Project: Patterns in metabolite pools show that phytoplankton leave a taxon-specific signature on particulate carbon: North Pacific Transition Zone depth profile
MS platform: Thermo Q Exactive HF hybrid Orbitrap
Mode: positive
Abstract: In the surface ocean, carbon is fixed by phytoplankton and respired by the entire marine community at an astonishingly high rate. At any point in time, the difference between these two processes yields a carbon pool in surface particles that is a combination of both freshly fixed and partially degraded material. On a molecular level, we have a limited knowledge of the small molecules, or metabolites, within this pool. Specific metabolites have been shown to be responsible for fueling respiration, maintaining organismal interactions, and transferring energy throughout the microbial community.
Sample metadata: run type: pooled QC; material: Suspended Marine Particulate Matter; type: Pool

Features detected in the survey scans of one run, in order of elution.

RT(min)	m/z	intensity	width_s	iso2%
13.84	105.045	2.9e4	13	-
13.90	166.082	8.3e4	96	-
13.91	143.067	1.3e5	95	-
13.91	83.015	1.2e5	182	-
13.91	122.097	3.1e4	5	-
13.93	114.066	3.0e4	43	-
13.94	167.046	1.7e5	97	-
13.94	626.909	4.2e4	65	-
13.96	274.274	2.9e4	7	-
13.97	140.021	1.2e5	215	-
13.97	221.023	8.8e4	136	-
13.97	74.072	4.6e4	102	-
13.97	648.885	4.5e4	44	-
13.97	232.984	4.0e4	117	-
13.97	150.051	3.0e4	22	-
13.97	210.112	2.9e4	10	-
13.97	144.113	2.8e4	8	-
13.99	115.060	6.0e4	11	-
13.99	95.047	5.3e4	9	-
13.99	500.949	4.8e4	115	-
13.99	712.878	3.5e4	29	-
13.99	179.093	3.2e4	11	-
14.02	189.062	4.4e4	43	-
14.02	208.039	3.6e4	36	-
14.02	223.987	3.3e4	41	-
14.02	107.061	3.1e4	32	-
14.04	271.008	1.1e5	213	-
14.04	110.009	4.4e4	124	-
14.04	123.394	3.1e4	15	-
14.04	122.689	3.0e4	16	-
14.04	93.045	3.0e4	23	-
14.04	339.920	2.9e4	33	-
14.05	140.004	1.4e5	213	-
14.05	157.028	1.2e5	44	-
14.05	163.033	1.0e5	161	-
14.05	498.950	6.6e4	137	-
14.05	628.908	5.7e4	17	-
14.05	184.057	5.3e4	25	-
14.05	124.004	4.6e4	35	-
14.05	209.070	4.2e4	26	-
14.05	333.082	4.2e4	52	-
14.05	523.896	4.0e4	10	-
14.05	101.108	3.6e4	15	-
14.05	156.991	3.4e4	15	-
14.05	138.091	3.3e4	35	-
14.05	184.037	3.0e4	44	-
14.05	395.008	2.9e4	29	-
14.05	373.962	2.8e4	8	-
14.05	627.911	2.8e4	42	-
14.07	192.888	6.0e4	98	-
14.07	202.040	4.8e4	15	-
14.07	111.039	3.7e4	13	-
14.07	416.978	3.2e4	44	-
14.10	280.999	3.9e4	122	-
14.10	354.978	3.3e4	35	-
14.11	267.976	3.2e4	45	-
14.11	156.138	2.9e4	65	-
14.13	115.061	3.7e4	10	-
14.13	274.274	3.2e4	36	-
14.13	85.077	3.1e4	30	-
14.14	152.036	1.6e5	215	-
14.14	167.013	9.2e4	111	-
14.14	143.011	7.6e4	131	-
14.14	169.046	6.9e4	38	-
14.14	240.998	6.5e4	77	-
14.14	142.123	3.5e4	7	-
14.14	440.996	3.3e4	40	-
14.16	182.077	6.7e4	19	-
14.17	115.059	7.2e4	58	-
14.19	415.981	3.5e4	67	-
14.20	438.998	8.9e4	151	-
14.20	326.844	3.3e4	66	-
14.22	414.980	6.7e4	35	-
14.22	175.087	3.3e4	7	-
14.22	119.069	3.1e4	14	-
14.22	167.082	3.1e4	8	-
14.22	712.879	3.0e4	20	-
14.22	308.990	2.9e4	12	-
14.22	144.102	2.8e4	6	-
14.23	237.987	1.1e5	133	-
14.23	106.038	4.2e4	172	-
14.23	367.952	2.8e4	15	-
14.25	115.095	3.5e4	103	-
14.28	104.107	1.6e5	52	-
14.28	108.081	3.5e4	110	-
14.29	233.980	4.4e4	138	-
14.31	194.887	5.4e4	186	-
14.32	280.002	3.9e4	79	-
14.32	142.048	3.7e4	49	-
14.32	399.970	3.7e4	40	-
14.32	308.990	2.8e4	6	-
14.34	502.917	5.4e4	39	-
14.34	464.992	3.6e4	24	-
14.35	353.981	3.0e4	20	-
14.37	60.058	1.4e5	19	-
14.37	277.199	3.6e4	18	-
14.37	142.071	3.5e4	42	-
14.37	121.966	3.0e4	16	-
14.38	243.016	4.1e4	23	-
14.38	113.082	2.9e4	24	-
14.40	239.985	5.2e4	73	-
14.40	252.939	5.1e4	37	-
14.40	216.085	5.0e4	231	-
14.40	195.121	3.6e4	36	-
14.40	164.178	3.2e4	21	-
14.40	123.112	2.9e4	25	-
14.41	397.972	8.8e4	33	-
14.41	121.076	5.6e4	62	-
14.41	429.016	5.4e4	19	-
14.41	157.097	3.6e4	18	-
14.41	368.097	2.9e4	14	-
14.43	113.060	2.8e4	34	-
14.46	270.148	4.2e4	38	-
14.46	213.094	2.9e4	13	-
14.47	367.952	2.9e4	10	-
14.47	134.117	2.9e4	44	-
14.49	88.087	3.5e4	51	-
14.49	228.019	3.1e4	9	-
14.50	162.009	9.0e4	48	-
14.50	369.050	7.8e4	18	-
14.50	284.988	7.1e4	76	-
14.50	647.883	4.5e4	103	-
14.50	500.922	3.6e4	19	-
14.50	154.005	2.9e4	27	-
14.52	124.038	1.7e5	216	-
14.52	181.048	4.8e4	50	-
14.52	101.026	4.4e4	44	-
14.52	431.014	3.0e4	17	-
14.52	401.247	2.9e4	9	-
14.55	102.022	5.0e4	127	-
14.57	167.046	1.4e5	34	-
14.57	250.941	5.5e4	32	-
14.57	122.060	3.6e4	50	-
14.58	309.041	1.5e5	35	-
14.58	413.987	1.4e5	28	-
14.58	224.979	1.4e5	4	-
14.58	350.964	1.0e5	5	-
14.58	327.993	8.0e4	5	-
14.58	223.023	7.3e4	7	-
14.58	370.963	4.5e4	29	-
14.58	260.988	4.4e4	7	-
14.58	139.050	2.8e4	6	-
14.60	325.030	6.0e4	9	-
14.60	203.150	4.0e4	13	-
14.60	399.911	3.5e4	6	-
14.60	244.975	3.3e4	5	-
14.60	116.082	3.0e4	15	-
14.61	126.077	4.1e4	19	-
14.63	103.051	1.4e5	19	-
14.63	177.054	6.5e4	43	-
14.63	95.047	6.4e4	17	-
14.63	458.883	5.5e4	46	-
14.63	164.007	4.5e4	44	-
14.63	356.937	4.2e4	9	-
14.64	116.001	1.7e5	22	-
14.64	134.025	1.5e5	23	-
14.64	535.895	1.3e5	25	60
14.64	367.971	9.4e4	23	-
14.64	483.899	8.7e4	17	-
14.64	482.965	8.6e4	24	-
14.64	115.059	8.6e4	18	-
14.64	111.039	8.4e4	25	-
14.64	798.823	5.6e4	22	-
14.64	563.893	5.4e4	22	-
14.64	335.964	4.6e4	30	-
14.64	347.985	3.5e4	11	-
14.64	181.108	3.1e4	12	-
14.65	711.891	1.7e5	19	-
14.65	134.027	1.6e5	23	-
14.65	814.901	1.5e5	16	-
14.65	115.557	1.4e5	34	-
14.65	650.501	1.4e5	10	-
14.65	463.925	1.1e5	35	-
14.65	626.889	1.0e5	25	-
14.65	815.851	9.9e4	23	93
14.65	585.861	9.7e4	30	-
14.65	598.893	8.4e4	22	-
14.65	597.959	8.4e4	24	-
14.65	280.958	7.5e4	34	-
14.65	765.993	6.5e4	12	-
14.65	321.984	6.2e4	33	-
14.65	713.888	6.2e4	13	-
14.65	817.947	5.0e4	16	-
14.65	105.043	4.8e4	31	-
14.65	292.048	4.4e4	23	-
14.65	85.077	3.9e4	18	-
14.65	158.027	3.3e4	19	-
14.67	700.857	1.8e5	26	61
14.67	880.488	1.7e5	11	41
14.67	596.995	1.4e5	10	-
14.67	370.939	1.2e5	24	-
14.67	252.964	9.3e4	30	-
14.67	690.971	9.0e4	16	-
14.67	231.994	8.7e4	8	-
14.67	826.885	8.0e4	16	-
14.67	369.955	8.0e4	26	-
14.67	678.887	7.5e4	8	-
14.67	535.506	7.3e4	10	-
14.67	683.830	6.8e4	25	-
14.67	712.952	6.5e4	14	-
14.67	498.863	6.2e4	9	-
14.67	628.886	6.0e4	26	-
14.67	816.949	5.9e4	13	-
14.67	823.490	5.9e4	9	-
14.67	587.860	5.9e4	23	-
14.67	568.836	5.3e4	37	-
14.67	249.185	5.1e4	39	-
14.67	881.986	4.5e4	5	-
14.67	74.033	4.2e4	16	-
14.67	406.984	4.1e4	8	-
14.67	724.856	3.8e4	15	-
14.67	716.835	3.7e4	12	-
14.67	100.087	3.7e4	87	-
14.67	213.094	3.6e4	6	-
14.67	235.938	3.5e4	10	-
14.69	82.538	8.6e4	10	-
14.69	874.446	6.6e4	8	-
14.69	374.932	5.6e4	8	-
14.69	232.999	4.8e4	24	-
14.69	685.827	4.3e4	29	-
14.69	570.833	3.3e4	5	-
14.69	252.013	3.0e4	8	-
14.70	345.989	1.6e5	22	-
14.70	462.979	8.5e4	14	-
14.70	262.034	8.3e4	15	-
14.70	595.999	7.1e4	17	-
14.70	279.961	6.5e4	33	-
14.70	369.943	6.3e4	26	-
14.70	294.938	6.0e4	33	-
14.70	450.896	6.0e4	24	-
14.70	759.451	5.9e4	11	-
14.70	602.889	5.5e4	27	-
14.70	482.002	5.1e4	14	-
14.70	227.478	4.9e4	48	-
14.70	409.931	4.9e4	10	-
14.70	551.873	4.4e4	31	-
14.70	165.102	4.0e4	64	-
14.70	627.889	3.9e4	21	-
14.70	405.988	3.9e4	33	-
14.70	354.924	3.9e4	21	-
14.72	122.547	1.7e5	46	-
14.72	609.862	1.5e5	30	-
14.72	295.976	1.0e5	27	-
14.72	875.444	6.2e4	8	-
14.72	381.971	5.3e4	40	-
14.72	680.885	4.5e4	7	-
14.72	148.097	3.2e4	6	-
14.72	437.928	2.9e4	28	-
14.73	368.958	5.6e4	17	-
14.73	655.831	3.1e4	16	-
14.74	134.034	3.5e4	14	-
14.76	462.929	9.2e4	36	-
14.76	610.863	6.0e4	25	-
14.76	449.899	4.8e4	12	-
14.76	472.878	4.2e4	15	-
14.76	235.950	3.5e4	16	-
14.79	247.166	4.6e4	48	-
14.79	91.029	2.9e4	14	-
14.81	261.005	8.7e4	41	-
14.81	510.846	5.8e4	36	-
14.81	179.981	4.2e4	16	-
14.81	209.048	3.8e4	37	-
14.81	86.097	3.2e4	6	-
14.82	115.060	7.9e4	12	-
14.82	368.905	6.6e4	28	-
14.82	179.010	4.4e4	31	-
14.82	122.060	4.1e4	18	-
14.84	513.893	1.6e5	31	-
14.84	278.968	5.1e4	16	-
14.84	190.108	3.6e4	6	-
14.84	130.123	2.8e4	6	-
14.85	220.024	9.5e4	39	-
14.85	295.988	6.1e4	33	-
14.85	270.279	3.9e4	7	-
14.85	339.920	3.8e4	91	-
14.85	213.094	3.5e4	6	-
14.87	611.860	8.5e4	26	-
14.87	95.546	6.9e4	42	-
14.87	423.899	6.0e4	37	-
14.87	625.840	4.7e4	29	-
14.87	119.084	4.1e4	123	-
14.87	356.938	3.7e4	12	-
14.88	424.895	4.2e4	36	-
14.88	235.938	4.2e4	19	-
14.90	167.081	2.9e4	13	-
14.91	296.990	3.5e4	15	-
14.91	514.893	3.4e4	29	-
14.93	396.914	1.1e5	38	-
14.93	470.882	9.6e4	36	-
14.93	241.003	4.9e4	45	-
14.93	294.991	4.3e4	28	-
14.93	150.103	3.9e4	48	-
14.93	487.895	3.7e4	7	-
14.93	370.963	3.5e4	14	-
14.93	365.207	3.2e4	5	-
14.93	121.966	3.0e4	8	-
14.93	189.113	3.0e4	15	-
14.94	127.098	1.3e5	99	-
14.94	264.013	9.7e4	36	-
14.94	379.938	5.7e4	38	-
14.94	115.095	2.8e4	11	-
14.96	251.991	1.7e5	51	-
14.96	236.985	6.9e4	41	-
14.96	340.944	5.3e4	41	-
14.96	436.879	3.9e4	32	-
14.96	206.990	3.3e4	16	-
14.96	167.154	3.3e4	121	-
14.97	145.108	5.2e4	29	-
14.97	399.911	4.8e4	31	-
14.97	472.878	3.6e4	9	-
14.97	228.123	3.5e4	6	-
15.00	205.001	5.4e4	44	-
15.00	263.054	3.6e4	28	-
15.00	142.098	3.3e4	14	-
15.00	179.981	3.2e4	16	-
15.02	60.058	1.0e5	11	-
15.02	477.905	7.8e4	37	-
15.02	261.997	5.7e4	40	-
15.04	138.103	3.2e4	100	-
15.05	222.008	1.4e5	42	-
15.05	95.024	1.1e5	256	-
15.05	116.118	9.9e4	93	-
15.05	266.006	4.4e4	28	-
15.05	126.077	4.3e4	17	-
15.05	96.056	3.9e4	147	-
15.05	281.920	3.3e4	11	-
15.05	190.108	3.2e4	8	-
15.05	98.060	2.8e4	5	-
15.07	442.869	9.9e4	198	-
15.07	134.071	3.2e4	11	-
15.07	191.093	2.8e4	30	-
15.08	386.931	1.6e5	37	-
15.08	322.946	8.5e4	32	-
15.08	365.957	7.2e4	43	-
15.08	263.029	5.6e4	37	-
15.08	400.912	5.0e4	32	-
15.08	274.274	3.5e4	107	-
15.08	135.066	3.3e4	6	-
15.08	105.034	2.8e4	8	-
15.13	404.987	1.2e5	42	-
15.13	236.916	9.9e4	276	-
15.13	244.975	3.6e4	18	-
15.14	364.961	6.7e4	27	-
15.14	243.978	4.5e4	19	-
15.14	247.019	4.1e4	16	-
15.14	86.097	2.9e4	38	-
15.16	223.977	1.7e5	51	-
15.16	153.077	5.7e4	68	-
15.16	373.058	4.3e4	32	-
15.16	322.934	3.8e4	26	-
15.16	115.095	2.9e4	15	-
15.17	385.935	1.3e5	39	-
15.17	242.977	1.3e5	68	-
15.17	251.985	4.9e4	49	-
15.17	364.945	3.5e4	46	-
15.19	285.004	1.4e5	33	-
15.19	299.981	1.0e5	48	-
15.19	223.023	7.2e4	52	-
15.19	397.912	5.9e4	25	-
15.19	144.102	3.3e4	67	-
15.19	181.108	2.9e4	11	-
15.20	286.001	1.6e5	50	-
15.20	328.995	4.0e4	31	-
15.22	214.100	8.8e4	30	-
15.22	304.977	8.3e4	44	-
15.22	219.899	7.3e4	48	-
15.22	260.988	6.4e4	37	-
15.22	286.967	5.2e4	43	-
15.22	137.071	4.4e4	71	-
15.22	313.143	4.4e4	33	-
15.22	142.086	4.4e4	64	-
15.22	128.071	4.1e4	68	-
15.22	279.019	4.1e4	52	-
15.22	306.975	3.8e4	15	-
15.22	124.076	3.7e4	133	-
15.22	190.050	3.4e4	52	-
15.23	213.094	4.7e4	21	-
15.23	329.991	4.1e4	40	-
15.23	256.263	4.1e4	25	-
15.25	327.993	1.1e5	58	-
15.26	258.955	4.3e4	76	-
15.26	285.029	2.9e4	11	-
15.26	157.097	2.8e4	14	-
15.28	60.058	5.1e4	7	-
15.28	287.002	3.0e4	25	-
15.29	283.282	6.0e4	32	-
15.31	85.085	3.3e4	126	-
15.32	63.064	1.6e5	99	-
15.32	350.964	1.2e5	52	-
15.32	195.088	3.4e4	241	-
15.34	234.918	1.0e5	277	-
15.34	180.113	3.1e4	30	-
15.36	168.113	3.3e4	179	-
15.40	226.976	3.2e4	37	-
15.43	126.077	3.8e4	14	-
15.43	162.103	2.9e4	16	-
15.45	326.844	4.1e4	72	-
15.46	213.094	2.8e4	8	-
15.52	356.937	3.5e4	22	-
15.54	126.076	3.5e4	16	-
